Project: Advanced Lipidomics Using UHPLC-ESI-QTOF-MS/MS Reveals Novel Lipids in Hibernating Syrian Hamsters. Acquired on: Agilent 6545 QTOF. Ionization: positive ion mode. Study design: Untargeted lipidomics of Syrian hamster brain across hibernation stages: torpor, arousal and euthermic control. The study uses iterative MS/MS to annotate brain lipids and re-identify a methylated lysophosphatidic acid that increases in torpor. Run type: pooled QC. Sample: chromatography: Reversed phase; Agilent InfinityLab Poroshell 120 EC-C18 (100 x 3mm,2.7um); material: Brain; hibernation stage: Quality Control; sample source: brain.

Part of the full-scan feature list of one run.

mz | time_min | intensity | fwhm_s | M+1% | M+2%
752.557 | 11.83 | 1.1e5 | 4 | 38 | -
772.622 | 11.83 | 6.5e4 | 5 | 44 | -
691.527 | 11.83 | 4.1e4 | 4 | - | -
774.538 | 11.83 | 2.6e4 | 4 | 40 | -
836.659 | 11.83 | 2.4e4 | 3 | 44 | -
860.684 | 11.83 | 2.2e4 | 6 | 49 | 14
727.597 | 11.83 | 2.0e4 | 4 | 53 | 16
830.676 | 11.83 | 1.9e4 | 5 | 51 | -
833.611 | 11.83 | 1.5e4 | 4 | - | -
868.735 | 11.83 | 1.0e4 | 5 | 60 | -
730.576 | 11.85 | 6.4e5 | 5 | 43 | 8
686.573 | 11.85 | 1.2e5 | 4 | 41 | 11
798.638 | 11.85 | 7.2e4 | 5 | 46 | -
856.690 | 11.85 | 1.5e4 | 5 | 54 | -
826.679 | 11.86 | 1.7e6 | 5 | 49 | 14
808.669 | 11.86 | 1.2e6 | 5 | 54 | -
884.732 | 11.86 | 1.1e6 | 4 | 56 | 15
756.593 | 11.86 | 8.1e5 | 6 | 45 | 10
782.651 | 11.86 | 1.2e5 | 5 | 46 | -
858.714 | 11.86 | 1.0e5 | 4 | 47 | -
814.645 | 11.86 | 7.2e4 | 4 | 47 | -
1674.328 | 11.86 | 7.0e4 | 3 | 110 | 52
748.622 | 11.86 | 6.5e4 | 4 | 42 | 10
664.625 | 11.86 | 4.2e4 | 4 | 42 | 11
646.613 | 11.86 | 3.4e4 | 5 | 40 | -
864.633 | 11.86 | 3.3e4 | 5 | 49 | -
670.576 | 11.86 | 2.7e4 | 5 | 47 | 12
1582.258 | 11.86 | 1.7e4 | 3 | 99 | -
1486.155 | 11.86 | 1.1e4 | 4 | 86 | -
1512.170 | 11.86 | 9.0e3 | 5 | 94 | 46
848.661 | 11.88 | 1.1e6 | 5 | 53 | 13
774.638 | 11.88 | 3.1e5 | 5 | 41 | 9
800.659 | 11.88 | 1.8e5 | 6 | 42 | -
822.644 | 11.88 | 1.1e5 | 5 | 43 | -
866.661 | 11.88 | 3.8e4 | 5 | 48 | -
644.561 | 11.88 | 3.0e4 | 6 | - | -
778.573 | 11.90 | 8.8e4 | 6 | 39 | -
612.557 | 11.90 | 7.7e4 | 4 | 36 | 8
617.512 | 11.90 | 4.9e4 | 3 | 39 | -
577.519 | 11.90 | 4.7e4 | 4 | 36 | -
796.619 | 11.90 | 1.0e4 | 5 | 46 | -
662.574 | 11.91 | 9.0e5 | 4 | 45 | 9
667.528 | 11.91 | 2.7e5 | 4 | 39 | 8
663.454 | 11.91 | 8.1e4 | 24 | - | -
645.546 | 11.91 | 7.0e4 | 3 | - | -
627.535 | 11.91 | 4.3e4 | 4 | 45 | 13
873.267 | 11.91 | 3.4e4 | 4 | 83 | 66
341.305 | 11.91 | 3.0e4 | 4 | 23 | -
683.500 | 11.91 | 2.6e4 | 3 | 40 | -
703.598 | 11.91 | 1.8e4 | 5 | 51 | -
832.240 | 11.91 | 1.8e4 | 4 | - | -
652.636 | 11.93 | 2.7e5 | 4 | 38 | 7
594.582 | 11.93 | 7.8e4 | 4 | 44 | 10
782.606 | 11.93 | 6.4e4 | 5 | 44 | -
576.571 | 11.93 | 4.6e4 | 4 | 39 | 8
638.572 | 11.93 | 2.4e4 | 6 | 45 | -
620.597 | 11.93 | 2.4e4 | 5 | 36 | -
616.564 | 11.93 | 1.6e4 | 4 | 45 | -
620.562 | 11.93 | 1.5e4 | 4 | - | -
804.588 | 11.93 | 1.4e4 | 8 | 43 | -
603.534 | 11.93 | 1.2e4 | 5 | 44 | -
602.587 | 11.93 | 1.1e4 | 4 | 50 | -
813.687 | 11.95 | 1.5e6 | 5 | 47 | 11
810.684 | 11.95 | 1.2e6 | 4 | 50 | 12
868.738 | 11.95 | 1.0e6 | 4 | 56 | 14
832.667 | 11.95 | 1.0e6 | 4 | 54 | 12
792.672 | 11.95 | 1.9e5 | 4 | 45 | 11
835.669 | 11.95 | 1.6e5 | 5 | - | -
678.651 | 11.95 | 7.1e4 | 7 | 41 | -
784.666 | 11.95 | 3.9e4 | 4 | 49 | -
806.648 | 11.95 | 3.1e4 | 4 | 46 | -
1643.341 | 11.95 | 1.9e4 | 4 | - | -
646.575 | 11.95 | 1.8e4 | 6 | 40 | -
648.628 | 11.95 | 1.3e4 | 4 | 45 | -
914.666 | 11.95 | 9.5e3 | 4 | 60 | -
787.669 | 11.96 | 5.6e4 | 5 | 59 | 25
828.694 | 11.98 | 2.2e5 | 4 | 56 | 19
850.675 | 11.98 | 2.2e5 | 4 | 47 | 11
704.667 | 11.98 | 1.9e5 | 4 | 44 | 10
790.633 | 11.98 | 9.0e4 | 4 | 42 | -
802.675 | 11.98 | 4.3e4 | 3 | - | -
886.745 | 11.98 | 4.3e4 | 5 | 55 | 14
824.658 | 11.98 | 3.9e4 | 5 | 48 | -
774.601 | 11.98 | 2.8e4 | 4 | 45 | 12
628.602 | 11.98 | 1.2e4 | 6 | - | -
666.639 | 11.98 | 9.8e3 | 5 | - | -
860.728 | 11.98 | 9.5e3 | 3 | - | -
816.650 | 12.00 | 6.3e5 | 5 | 46 | 10
874.702 | 12.00 | 2.3e5 | 5 | 50 | 12
842.665 | 12.00 | 1.9e5 | 5 | 45 | 11
900.717 | 12.00 | 6.5e4 | 5 | 50 | 13
862.674 | 12.00 | 5.5e4 | 4 | 54 | -
838.631 | 12.00 | 4.5e4 | 6 | 45 | -
803.675 | 12.00 | 4.2e4 | 4 | 43 | -
837.666 | 12.00 | 4.1e4 | 4 | - | -
800.618 | 12.00 | 4.1e4 | 4 | 45 | -
840.688 | 12.00 | 2.7e4 | 3 | 48 | -
796.667 | 12.00 | 2.7e4 | 4 | 57 | -
668.619 | 12.00 | 2.0e4 | 22 | 44 | -
767.601 | 12.00 | 2.0e4 | 4 | - | -
